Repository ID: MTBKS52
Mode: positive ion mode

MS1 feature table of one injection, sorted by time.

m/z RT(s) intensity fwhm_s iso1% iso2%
130.969 6 3.2e1 5 - -
102.089 8 1.4e1 7 - -
117.935 9 2.3e1 13 - -
130.966 11 3.8e1 14 - -
117.940 11 2.1e1 5 - -
158.962 13 6.9e1 12 19 -
117.932 16 2.5e1 3 - -
128.951 17 2.8e1 4 - -
135.943 17 1.4e1 3 - -
143.959 18 1.6e1 6 - -
113.964 18 5.2e1 10 - -
145.929 20 2.1e1 6 - -
142.967 20 1.3e1 4 - -
128.954 21 2.9e1 5 - -
143.960 21 2.2e1 7 - -
118.944 21 1.4e1 11 - -
113.966 22 4.6e1 3 - -
142.962 22 1.4e1 4 - -
117.940 24 2.4e1 5 - -
113.964 25 5.3e1 14 - -
145.930 26 3.0e1 8 - -
128.955 27 3.2e1 3 - -
118.942 27 1.5e1 12 - -
158.960 29 5.9e1 16 - -
135.946 30 1.6e1 12 - -
186.958 31 2.4e1 16 - -
102.093 34 1.3e1 8 - -
128.951 35 3.0e1 14 - -
128.954 38 3.2e1 4 - -
143.959 38 2.0e1 8 - -
527.878 42 6.6e1 3 - -
644.857 42 6.5e1 3 - -
411.920 42 5.8e1 4 - -
452.903 42 5.3e1 3 - -
300.904 42 4.7e1 3 - -
232.929 42 4.1e1 3 - -
297.947 42 2.6e1 4 - -
153.036 42 2.1e1 3 - -
131.040 42 1.8e1 4 - -
105.963 42 1.7e1 4 - -
224.905 42 1.6e1 3 - -
817.767 42 1.3e1 4 - -
412.916 43 7.0e1 3 - -
296.945 43 6.4e1 4 - -
269.950 43 6.0e1 4 - -
327.897 43 5.8e1 3 - -
100.025 43 4.6e1 5 - -
443.875 43 3.8e1 4 - -
451.900 43 3.5e1 4 - -
133.001 43 3.4e1 4 - -
123.044 43 3.4e1 4 - -
130.041 43 2.4e1 3 - -
713.767 43 2.1e1 3 - -
901.783 43 2.0e1 3 - -
567.853 43 1.8e1 4 - -
270.946 43 7.1e1 4 - -
524.903 43 6.7e1 4 - -
244.870 43 6.6e1 4 - -
117.948 43 4.5e1 3 - -
612.887 43 4.4e1 3 - -
123.041 43 4.1e1 4 - -
496.911 43 4.0e1 3 - -
170.067 43 3.8e1 4 - -
446.826 43 3.4e1 4 - -
498.914 43 3.3e1 4 - -
116.990 43 3.2e1 3 - -
754.862 43 3.2e1 3 - -
127.024 43 2.3e1 4 - -
233.926 43 2.1e1 4 - -
149.955 43 1.7e1 4 - -
110.309 43 1.6e1 2 - -
256.941 44 4.7e1 4 - -
450.905 44 3.5e1 3 - -
115.990 44 3.5e1 2 - -
105.005 44 3.1e1 5 - -
130.018 44 2.6e1 5 - -
783.825 44 2.5e1 3 - -
399.834 44 1.5e1 3 - -
529.877 44 3.0e1 4 - -
376.808 48 7.2e1 3 - -
1108.443 48 5.1e1 3 - -
788.577 48 4.6e1 3 - -
134.045 50 6.2e1 4 - -
167.021 50 4.5e1 2 - -
133.063 50 6.8e1 5 - -
446.756 50 5.1e1 3 - -
149.065 51 5.7e1 4 - -
120.065 51 5.3e1 3 - -
494.837 51 2.0e1 4 - -
298.993 52 3.3e1 5 - -
176.892 52 2.5e1 4 - -
249.032 53 4.7e1 4 - -
117.075 55 3.9e1 2 - -
115.037 55 3.1e1 4 - -
696.217 55 6.9e1 3 - -
783.214 55 6.6e1 2 - -
1578.979 55 5.9e1 3 - -
109.028 55 4.9e1 2 - -
136.061 56 7.2e1 3 - -
475.172 56 6.5e1 3 - -
712.199 56 6.4e1 2 - -
514.121 56 6.0e1 4 - -
364.068 56 5.8e1 3 - -
462.187 56 5.2e1 3 - -
324.057 56 4.4e1 3 - -
193.068 56 3.7e1 4 - -
204.087 56 3.1e1 3 - -
157.013 56 3.0e1 7 - -
351.069 56 1.8e1 5 - -
643.166 56 7.1e1 3 - -
133.061 56 7.0e1 6 - -
381.548 56 6.0e1 3 - -
268.103 56 5.8e1 3 - -
708.216 56 5.1e1 3 - -
673.169 56 5.1e1 3 - -
541.132 56 4.9e1 3 - -
305.134 56 2.9e1 4 - -
740.169 56 2.7e1 3 - -
776.120 57 5.8e1 6 - -
576.097 57 5.8e1 3 - -
229.156 57 4.7e1 3 - -
558.093 57 2.9e1 5 - -
397.040 57 2.5e1 4 - -
455.016 57 5.8e1 5 - -
396.035 57 4.8e1 4 - -
805.185 57 2.9e1 3 - -
509.030 57 2.8e1 6 - -
354.106 57 2.7e1 5 - -
265.012 58 6.5e1 4 - -
585.099 58 5.2e1 3 - -
261.050 58 5.0e1 3 - -
1239.176 58 3.2e1 5 - -
143.032 58 2.2e1 3 - -
169.012 58 5.8e1 2 - -
499.114 58 4.4e1 8 - -
244.989 59 6.0e1 4 - -
314.080 59 1.7e1 3 - -
565.055 59 2.9e1 5 48 -
138.051 59 2.3e1 3 - -
897.076 60 3.2e1 5 - -
797.125 60 4.4e1 3 - -
123.045 60 4.0e1 3 - -
102.055 60 2.1e1 8 - -
995.054 60 1.9e1 5 - -
524.194 60 1.8e1 4 - -
165.056 61 4.3e1 4 - -
553.051 61 4.1e1 3 - -
210.940 61 2.8e1 3 - -
652.922 62 1.9e1 5 - -
123.042 62 3.1e1 5 - -
776.103 62 2.7e1 4 - -
738.143 62 2.5e1 6 - -
361.941 62 1.8e1 4 - -
537.063 62 1.4e1 5 - -
396.036 63 4.5e1 17 - -
127.038 63 2.9e1 9 - -
463.066 63 1.9e1 5 - -
487.049 63 1.5e1 2 - -
149.061 65 1.3e1 6 - -
210.940 66 2.2e1 5 - -
165.055 67 3.7e1 11 - -
133.059 67 3.0e1 8 - -
139.030 67 1.4e1 4 - -
367.996 67 1.8e1 3 - -
143.036 67 1.6e1 5 - -
175.115 67 1.4e1 6 - -
205.950 68 2.0e1 6 - -
231.974 68 1.3e1 5 - -
322.972 68 2.0e1 4 - -
184.066 68 1.5e1 3 - -
324.984 68 1.4e1 6 - -
489.202 68 1.4e1 4 - -
138.053 69 1.4e1 7 - -
116.073 69 1.3e1 5 - -
157.013 70 4.3e1 11 - -
115.038 71 2.6e1 6 - -
189.041 71 2.1e1 11 - -
490.190 72 1.6e1 4 - -
383.076 72 6.7e1 7 - -
147.076 72 4.8e1 12 - -
150.060 72 2.0e1 7 - -
543.130 73 6.9e1 4 - -
363.008 73 3.6e1 7 - -
189.035 73 1.6e1 5 - -
230.993 74 3.1e1 8 - -
545.109 74 1.3e1 4 - -
325.043 74 4.4e1 3 - -
143.038 74 1.8e1 3 - -
158.958 74 1.4e1 5 - -
141.017 75 1.6e1 6 - -
365.106 75 5.1e1 3 - -
247.041 75 3.6e1 4 - -
129.019 75 3.3e1 8 - -
215.013 75 1.7e1 3 - -
128.956 75 1.4e1 5 - -
275.994 78 4.3e1 8 - -
514.121 79 2.4e1 4 - -
145.966 79 1.9e1 3 - -
217.126 79 6.2e1 2 - -
152.057 79 5.4e1 5 - -
356.156 79 5.2e1 2 - -
133.054 79 2.2e1 5 - -
439.004 79 1.6e1 6 - -
136.063 80 4.6e1 4 - -
308.093 80 2.8e1 3 - -
148.063 80 5.0e1 7 - -
127.036 81 1.9e1 7 - -
287.966 81 1.4e1 6 - -
128.954 81 2.0e1 12 - -
123.042 82 2.1e1 3 - -
158.962 82 1.7e1 3 - -
134.041 83 2.0e1 6 - -
115.040 83 1.8e1 12 - -
130.970 84 1.7e1 3 - -
157.012 84 3.8e1 6 - -
104.053 86 2.8e1 4 - -
148.059 86 3.2e1 4 - -
589.077 87 1.5e1 5 - -
365.101 87 1.5e1 5 - -
307.066 87 1.5e1 5 - -
127.040 88 1.6e1 5 - -
222.060 89 5.8e1 5 - -
127.037 89 1.3e1 5 - -
227.016 89 6.0e1 4 - -
405.983 89 5.6e1 4 - -
187.023 89 2.5e1 3 - -
123.008 89 2.5e1 3 - -
170.021 89 2.4e1 4 - -
485.021 89 1.6e1 5 - -
449.972 90 7.1e1 5 - -
141.018 90 7.1e1 4 - -
125.023 90 6.5e1 5 - -
143.033 90 6.1e1 4 12 -
222.064 90 4.6e1 4 - -
452.983 90 2.0e1 4 - -
175.023 90 3.2e1 6 - -
185.011 90 2.1e1 5 - -
431.936 90 1.6e1 5 - -
230.993 91 6.0e1 5 - -
440.985 91 5.6e1 4 - -
147.029 91 3.9e1 4 - -
391.983 91 2.8e1 6 - -
187.108 91 1.7e1 6 - -
111.009 91 6.9e1 5 - -
147.033 91 4.1e1 4 - -
189.125 91 2.3e1 3 - -
682.923 91 1.7e1 5 - -
116.072 91 1.6e1 4 - -
115.034 91 1.5e1 4 - -
215.018 92 4.8e1 5 - -
263.956 92 3.2e1 5 - -
201.955 92 3.2e1 8 - -
673.183 92 4.4e1 5 - -
338.091 92 4.0e1 3 - -
287.977 92 2.4e1 4 - -
568.133 94 1.5e1 3 - -
158.964 94 2.5e1 6 - -
346.112 94 1.4e1 3 - -
128.953 95 2.0e1 5 - -
365.103 95 1.9e1 4 - -
130.049 97 5.6e1 25 - -
114.971 97 1.4e1 9 - -
130.967 97 1.8e1 8 - -
228.967 100 3.9e1 6 - -
124.045 100 2.1e1 4 - -
102.092 101 2.1e1 10 - -
127.037 102 1.4e1 7 - -
104.108 102 1.8e1 11 - -
147.046 103 1.5e1 2 - -
128.956 104 2.7e1 6 - -
141.959 104 6.1e1 16 5 -
121.065 107 2.2e1 8 - -
169.010 108 1.6e1 3 - -
148.058 109 1.7e1 4 - -
185.007 109 1.4e1 3 - -
130.968 109 2.2e1 4 - -
245.077 111 1.7e1 4 - -
229.154 111 6.9e1 8 - -
113.965 111 3.3e1 16 - -
524.198 111 3.2e1 5 - -
205.119 112 2.1e1 4 - -
166.059 112 5.6e1 5 - -
484.119 113 6.7e1 3 - -
308.083 113 6.5e1 4 - -
119.049 113 5.2e1 4 - -
614.160 113 5.2e1 5 - -
219.133 113 2.8e1 4 - -
408.998 113 2.1e1 3 - -
269.158 113 5.6e1 3 - -
409.077 113 1.6e1 5 - -
667.077 113 1.5e1 6 - -
241.156 114 4.8e1 7 - -
215.984 114 1.4e1 4 - -
298.556 114 1.4e1 3 - -
279.106 114 1.7e1 3 - -
102.095 114 1.4e1 4 - -
113.963 115 4.3e1 4 - -
189.127 115 1.9e1 3 - -
170.044 115 3.1e1 4 - -
170.040 116 5.2e1 4 - -
142.049 116 1.9e1 4 - -
169.009 117 3.9e1 3 - -
252.081 117 1.3e1 6 - -
636.081 117 1.5e1 4 - -
247.129 119 4.6e1 3 - -
121.064 119 1.9e1 4 - -
270.105 119 5.2e1 4 - -
113.967 120 3.7e1 8 - -
233.147 120 4.7e1 4 - -
258.142 122 2.4e1 2 - -
137.046 123 1.8e1 3 - -
153.053 123 1.4e1 3 - -
239.101 125 3.0e1 4 - -
139.019 125 1.3e1 4 - -
133.103 125 1.4e1 3 - -
113.963 126 3.6e1 8 - -
261.143 126 3.5e1 3 - -
128.954 126 2.8e1 9 - -
186.958 126 1.7e1 4 - -
184.059 126 3.5e1 4 - -
136.065 126 1.4e1 3 - -
102.090 128 1.9e1 23 - -
230.158 128 1.6e1 6 - -
123.042 130 1.3e1 5 - -
481.101 131 3.6e1 4 - -
574.121 131 1.5e1 5 - -
568.137 132 5.2e1 4 - -
141.958 132 5.0e1 8 - -
304.147 133 1.4e1 3 - -
150.052 134 1.8e1 3 - -
114.973 134 1.3e1 4 - -
151.094 135 1.9e1 3 - -
160.076 135 3.7e1 4 - -
351.105 135 2.4e1 3 - -
203.140 136 6.1e1 4 - -
166.082 136 1.7e1 10 - -
538.133 137 3.8e1 6 - -
356.017 137 1.6e1 3 - -
303.145 137 1.4e1 3 - -
140.047 139 1.3e1 2 - -
189.124 139 6.6e1 3 - -
130.967 139 3.9e1 18 - -
283.129 140 4.5e1 3 - -
286.140 140 2.6e1 5 - -
128.952 141 4.2e1 18 - -
141.957 141 5.4e1 6 11 -
179.049 142 4.5e1 7 - -
215.135 142 2.4e1 6 - -
215.139 143 2.4e1 7 - -
166.087 143 1.3e1 4 - -
217.155 143 4.9e1 3 - -
376.165 143 1.7e1 3 - -
162.021 144 2.0e1 6 - -
130.968 145 4.6e1 13 - -
121.082 145 1.9e1 4 - -
113.965 146 6.3e1 23 - -
169.048 146 4.3e1 3 - -
158.962 147 6.9e1 24 - -
102.092 148 1.8e1 7 - -
158.008 148 1.7e1 3 - -
116.070 149 2.2e1 4 - -
443.151 149 1.4e1 4 - -
286.171 150 2.6e1 5 - -
149.059 152 5.0e1 4 - -
434.164 153 5.8e1 2 - -
103.054 153 5.1e1 2 - -
338.097 153 3.9e1 8 - -
158.001 154 1.5e1 9 - -
195.129 155 1.5e1 4 - -
113.965 155 4.5e1 5 - -
311.124 155 3.8e1 4 - -
137.060 155 3.3e1 4 - -
195.122 155 1.6e1 4 - -
338.104 156 5.2e1 5 - -
434.157 156 5.8e1 4 - -
203.137 159 6.3e1 2 - -
369.999 159 5.9e1 3 38 -
137.019 159 1.7e1 4 - -
261.043 159 5.2e1 2 - -
165.053 160 3.5e1 3 - -
186.959 160 2.3e1 9 - -
123.046 160 1.6e1 3 - -
382.168 160 1.4e1 4 - -
202.110 162 4.2e1 2 - -
128.950 162 3.7e1 4 - -
422.154 162 4.6e1 5 - -
455.164 162 1.9e1 3 - -
201.126 163 2.5e1 4 - -
281.146 164 3.4e1 3 - -
173.129 164 2.5e1 3 - -
290.174 164 2.1e1 3 - -
331.188 164 1.6e1 5 - -
229.115 165 1.4e1 2 - -
177.057 165 1.3e1 3 - -
516.228 166 2.5e1 3 - -
111.020 166 2.4e1 3 - -
405.149 166 1.9e1 5 - -
185.126 166 1.8e1 5 - -
243.135 167 2.9e1 3 - -
120.082 168 1.4e1 5 - -
